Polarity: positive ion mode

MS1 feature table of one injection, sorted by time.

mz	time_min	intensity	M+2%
706.710	15.49	3.3e1	-
183.970	15.49	2.7e1	-
742.710	15.49	2.4e1	-
136.021	15.49	2.1e1	-
117.958	15.49	1.9e1	-
137.969	15.49	1.8e1	-
603.569	15.50	5.3e1	-
146.984	15.50	3.5e1	-
504.463	15.50	3.3e1	-
546.510	15.51	8.6e1	-
539.534	15.51	7.4e1	-
676.678	15.51	7.1e1	-
610.627	15.52	1.0e2	-
565.558	15.52	8.9e1	-
605.589	15.52	7.2e1	-
635.625	15.52	5.5e1	-
677.667	15.52	4.2e1	-
142.999	15.52	4.1e1	-
158.972	15.52	2.7e1	-
713.664	15.52	2.2e1	-
646.648	15.53	1.0e2	-
648.656	15.53	9.4e1	-
658.627	15.53	8.3e1	-
621.616	15.53	7.0e1	-
457.348	15.53	4.0e1	-
165.998	15.53	3.6e1	-
140.999	15.53	9.9e1	-
628.593	15.53	7.0e1	-
138.983	15.53	2.8e1	-
732.708	15.53	2.6e1	-
520.483	15.54	8.2e1	-
591.578	15.54	7.2e1	-
641.577	15.54	2.6e1	-
527.249	15.55	6.5e1	-
186.984	15.55	5.4e1	-
182.972	15.56	8.9e1	-
520.498	15.56	8.3e1	-
662.662	15.57	8.4e1	-
539.541	15.57	7.7e1	-
603.576	15.57	6.9e1	-
670.639	15.57	4.5e1	-
544.473	15.57	3.3e1	-
183.960	15.57	1.2e1	-
593.585	15.58	9.2e1	-
625.628	15.58	5.5e1	-
142.996	15.58	4.4e1	-
622.635	15.58	1.1e2	-
595.605	15.58	6.8e1	-
465.266	15.58	6.2e1	-
530.477	15.58	3.5e1	-
355.294	15.58	1.8e1	-
506.480	15.59	6.7e1	-
687.657	15.59	3.1e1	-
628.584	15.60	5.8e1	-
647.645	15.60	5.3e1	-
511.502	15.60	4.5e1	-
643.599	15.60	3.6e1	-
632.613	15.61	1.0e2	-
560.520	15.61	9.6e1	-
532.486	15.61	6.7e1	-
720.724	15.61	4.1e1	-
582.601	15.62	9.8e1	-
630.601	15.62	8.9e1	-
728.698	15.62	3.5e1	-
675.667	15.62	3.5e1	-
706.764	15.62	3.3e1	-
522.507	15.63	1.2e2	-
512.519	15.63	9.2e1	-
649.651	15.63	5.4e1	-
575.545	15.63	5.4e1	-
510.509	15.64	1.2e2	-
539.550	15.64	7.5e1	-
642.605	15.64	6.6e1	-
186.980	15.64	5.0e1	-
458.478	15.64	1.9e1	-
616.585	15.64	1.1e2	-
553.554	15.64	9.0e1	-
498.508	15.64	7.1e1	-
494.478	15.64	6.9e1	-
541.550	15.64	5.5e1	-
716.700	15.64	3.8e1	-
671.641	15.64	3.2e1	-
165.995	15.64	2.5e1	-
103.959	15.64	2.4e1	-
764.737	15.64	1.5e1	-
596.615	15.65	1.1e2	-
512.527	15.65	1.0e2	-
662.674	15.65	9.4e1	-
565.566	15.66	1.0e2	-
593.590	15.66	8.7e1	-
676.681	15.66	8.5e1	-
619.608	15.66	7.9e1	-
115.969	15.66	3.7e1	-
682.710	15.66	2.8e1	-
136.028	15.66	2.7e1	-
481.461	15.66	2.0e1	-
493.445	15.66	1.9e1	-
384.350	15.67	1.0e2	-
595.593	15.67	7.3e1	-
577.551	15.67	7.1e1	-
688.680	15.67	6.2e1	-
483.513	15.67	1.4e1	-
496.485	15.68	9.2e1	-
591.574	15.68	8.2e1	-
658.646	15.68	6.8e1	-
631.617	15.68	5.7e1	-
561.533	15.68	5.5e1	-
186.985	15.68	5.3e1	-
597.611	15.68	5.3e1	-
142.993	15.68	3.7e1	-
648.653	15.69	1.1e2	-
112.520	15.69	6.1e1	-
679.696	15.69	3.8e1	-
595.222	15.69	1.8e1	-
141.989	15.69	7.9e1	-
140.996	15.69	7.7e1	-
623.623	15.69	6.7e1	-
532.495	15.69	6.2e1	-
158.973	15.69	3.4e1	-
468.439	15.69	2.9e1	-
658.621	15.70	8.0e1	-
527.241	15.70	7.8e1	-
586.539	15.70	6.6e1	-
707.696	15.70	3.1e1	-
574.548	15.71	1.1e2	-
610.627	15.71	1.0e2	-
498.500	15.71	6.8e1	-
690.681	15.71	5.9e1	-
718.709	15.71	4.9e1	-
103.957	15.71	2.8e1	-
664.674	15.72	8.2e1	-
656.592	15.72	5.9e1	-
675.670	15.72	4.8e1	-
673.645	15.72	4.1e1	-
341.260	15.72	2.4e1	-
569.591	15.73	6.7e1	-
182.967	15.73	6.6e1	-
700.669	15.73	5.7e1	-
226.961	15.73	5.0e1	-
748.755	15.73	2.4e1	-
534.506	15.74	1.0e2	-
600.551	15.74	8.2e1	-
690.703	15.74	6.6e1	-
186.988	15.74	4.9e1	-
733.745	15.74	2.3e1	-
650.666	15.75	1.1e2	-
520.491	15.75	9.2e1	-
508.490	15.75	8.8e1	-
672.648	15.75	6.9e1	-
542.537	15.75	6.4e1	-
665.681	15.75	4.9e1	-
145.964	15.75	3.4e1	-
142.992	15.75	3.1e1	-
464.420	15.75	2.7e1	-
519.454	15.75	2.3e1	-
430.916	15.75	2.0e1	-
565.555	15.75	1.0e2	-
744.726	15.75	3.5e1	-
674.657	15.76	7.3e1	-
625.640	15.76	6.1e1	-
500.527	15.76	4.2e1	-
668.141	15.76	1.6e1	-
593.595	15.77	1.0e2	-
607.612	15.77	8.7e1	-
635.634	15.77	7.0e1	-
558.513	15.77	5.8e1	-
611.629	15.77	5.3e1	-
146.986	15.77	4.4e1	-
481.469	15.77	2.8e1	-
488.428	15.77	1.7e1	-
589.553	15.78	5.7e1	-
103.960	15.78	2.5e1	-
624.631	15.79	9.2e1	-
140.997	15.79	6.2e1	-
490.447	15.79	1.9e1	-
136.031	15.79	1.8e1	-
770.725	15.79	1.1e1	-
574.536	15.80	1.2e2	-
563.537	15.80	7.7e1	-
686.668	15.80	6.9e1	-
696.704	15.80	3.4e1	-
165.996	15.80	3.2e1	-
138.983	15.80	2.0e1	-
581.588	15.80	9.2e1	-
591.564	15.80	8.3e1	-
607.594	15.80	8.3e1	-
658.635	15.80	8.0e1	-
623.641	15.80	7.4e1	-
583.590	15.80	5.7e1	-
679.683	15.80	3.7e1	-
613.505	15.80	3.3e1	-
553.550	15.81	8.9e1	-
527.236	15.81	8.7e1	-
603.566	15.81	7.7e1	-
656.608	15.81	7.3e1	-
686.653	15.81	5.6e1	-
661.653	15.81	5.4e1	-
646.640	15.82	1.2e2	-
577.561	15.82	9.0e1	-
141.985	15.82	6.6e1	-
101.511	15.82	2.0e1	-
652.680	15.83	8.1e1	-
496.488	15.83	7.7e1	-
186.985	15.83	4.1e1	-
663.666	15.84	5.6e1	-
430.923	15.84	2.6e1	-
540.550	15.85	1.2e2	-
664.682	15.85	1.0e2	-
595.609	15.85	8.8e1	-
546.507	15.85	7.2e1	-
680.704	15.85	5.2e1	-
102.086	15.85	1.8e1	-
666.682	15.86	8.4e1	-
569.586	15.86	6.7e1	-
558.501	15.86	5.1e1	-
682.654	15.86	4.0e1	-
514.530	15.86	3.9e1	-
467.447	15.86	1.5e1	-
702.694	15.86	5.8e1	-
675.646	15.86	4.8e1	-
691.673	15.86	4.4e1	-
715.705	15.86	3.0e1	-
579.583	15.87	9.7e1	-
651.667	15.87	6.2e1	-
684.644	15.87	5.3e1	-
701.674	15.87	3.4e1	-
146.984	15.88	3.9e1	-
676.675	15.89	9.8e1	-
184.993	15.89	8.3e1	-
623.623	15.89	8.0e1	-
600.547	15.89	7.7e1	-
498.507	15.89	7.6e1	-
597.609	15.89	6.9e1	-
141.001	15.89	6.1e1	-
729.700	15.89	2.2e1	-
341.271	15.89	1.9e1	-
593.584	15.90	9.7e1	-
628.589	15.90	8.9e1	-
645.630	15.90	6.6e1	-
659.619	15.90	5.9e1	-
506.261	15.90	4.6e1	-
510.508	15.91	1.2e2	-
662.666	15.91	1.1e2	-
527.255	15.91	8.0e1	-
575.538	15.91	6.3e1	-
494.474	15.91	6.2e1	-
599.553	15.91	4.6e1	-
714.699	15.91	4.4e1	-
186.990	15.91	4.1e1	-
705.700	15.91	4.0e1	-
384.337	15.91	3.3e1	-
595.212	15.91	2.4e1	-
136.029	15.91	2.2e1	-
688.666	15.91	8.2e1	-
523.509	15.91	5.7e1	-
100.011	15.91	2.4e1	-
141.987	15.92	5.7e1	-
718.718	15.92	5.3e1	-
691.695	15.92	4.5e1	-
544.497	15.92	4.4e1	-
699.656	15.92	4.1e1	-
458.472	15.92	2.3e1	-
650.665	15.93	1.2e2	-
534.514	15.93	1.0e2	-
520.495	15.93	8.0e1	-
633.613	15.93	7.5e1	-
591.575	15.94	8.7e1	-
506.471	15.94	6.1e1	-
659.644	15.94	5.5e1	-
113.017	15.94	4.3e1	-
470.475	15.94	4.2e1	-
760.777	15.94	2.6e1	-
440.419	15.94	1.5e1	-
512.522	15.95	1.1e2	-
658.626	15.95	9.1e1	-
413.272	15.95	4.2e1	-
776.707	15.95	1.8e1	-
692.702	15.96	7.0e1	-
486.495	15.96	3.2e1	-
784.766	15.96	1.9e1	-
469.466	15.96	1.6e1	-
558.514	15.97	5.6e1	-
716.714	15.97	5.3e1	-
223.990	15.97	3.9e1	-
182.970	15.97	3.6e1	-
720.751	15.97	3.4e1	-
443.342	15.97	2.7e1	-
619.600	15.97	8.6e1	-
621.620	15.97	8.4e1	-
600.560	15.97	8.3e1	-
498.513	15.97	7.5e1	-
694.706	15.97	6.0e1	-
508.488	15.98	8.7e1	-
577.553	15.98	8.6e1	-
539.544	15.98	7.1e1	-
563.547	15.98	6.8e1	-
639.650	15.98	6.1e1	-
607.599	15.99	8.9e1	-
583.610	15.99	6.9e1	-
611.625	15.99	5.8e1	-
510.500	16.00	1.1e2	-
640.634	16.00	8.6e1	-
586.536	16.00	7.5e1	-
146.985	16.00	3.9e1	-
481.439	16.00	2.0e1	-
644.620	16.01	1.0e2	-
635.634	16.01	8.1e1	-
657.604	16.01	4.9e1	-
689.693	16.01	4.6e1	-
103.956	16.01	2.7e1	-
574.541	16.02	1.1e2	-
660.643	16.02	1.0e2	-
100.511	16.02	8.2e1	-
569.587	16.02	7.6e1	-
666.687	16.02	7.2e1	-
673.640	16.02	4.6e1	-
250.183	16.02	4.0e1	-
560.527	16.02	1.1e2	-
553.551	16.02	8.4e1	-
100.508	16.02	6.3e1	-
572.531	16.02	6.2e1	-
583.592	16.02	5.9e1	-
612.631	16.02	5.3e1	-
293.297	16.02	5.1e1	-
721.567	16.02	1.8e1	-
642.605	16.03	9.0e1	-
663.658	16.03	6.7e1	-
714.693	16.03	4.2e1	-
681.742	16.03	2.5e1	-
551.541	16.04	8.0e1	-
649.638	16.04	7.2e1	-
631.591	16.04	6.8e1	-
677.685	16.04	5.6e1	-
523.505	16.04	5.0e1	-
407.356	16.04	3.2e1	-
456.455	16.04	2.7e1	-
692.700	16.05	7.5e1	-
661.655	16.05	6.1e1	-
595.601	16.06	9.4e1	-
690.692	16.06	8.1e1	-
494.482	16.06	5.9e1	-
561.523	16.06	5.2e1	-
521.491	16.06	4.1e1	-
705.689	16.06	3.9e1	-
522.509	16.07	1.1e2	-
534.507	16.07	1.1e2	-
512.523	16.07	9.0e1	-
144.987	16.07	8.6e1	-
614.581	16.07	8.3e1	-
659.629	16.07	7.7e1	-
563.538	16.07	7.4e1	-
631.602	16.07	7.3e1	-
639.655	16.07	5.9e1	-
794.746	16.07	2.1e1	-
551.528	16.08	9.1e1	-
558.526	16.08	4.8e1	-
735.748	16.08	2.2e1	-
764.739	16.08	1.9e1	-
610.631	16.08	1.1e2	-
658.630	16.08	9.8e1	-
672.637	16.08	9.5e1	-
628.591	16.08	7.8e1	-
617.585	16.08	6.8e1	-
506.474	16.08	6.4e1	-
588.556	16.09	1.1e2	-
567.578	16.09	9.8e1	-
708.724	16.09	6.0e1	-
756.746	16.09	2.6e1	-
745.726	16.09	2.4e1	-
593.597	16.10	9.5e1	-
704.707	16.10	7.2e1	-
718.715	16.10	5.3e1	-
720.730	16.10	5.3e1	-
527.535	16.10	4.8e1	-
186.989	16.10	2.8e1	-
676.670	16.11	1.0e2	-
565.563	16.11	9.2e1	-
635.635	16.11	8.7e1	-
640.646	16.11	6.8e1	-
158.970	16.11	5.2e1	-
689.675	16.11	5.0e1	-
141.987	16.11	3.4e1	-
802.781	16.11	1.5e1	-
553.545	16.12	8.5e1	-
692.718	16.12	7.7e1	-
583.604	16.12	7.4e1	-
731.721	16.12	3.0e1	-
579.566	16.13	1.0e2	-
647.636	16.13	7.7e1	-
532.487	16.13	6.3e1	-
732.731	16.13	5.0e1	-
655.612	16.13	4.7e1	-
383.294	16.13	3.4e1	-
676.684	16.13	9.8e1	-
710.686	16.13	4.2e1	-
516.456	16.13	3.1e1	-
365.121	16.13	3.0e1	-
575.539	16.14	6.2e1	-
704.722	16.14	5.4e1	-
182.978	16.14	2.9e1	-
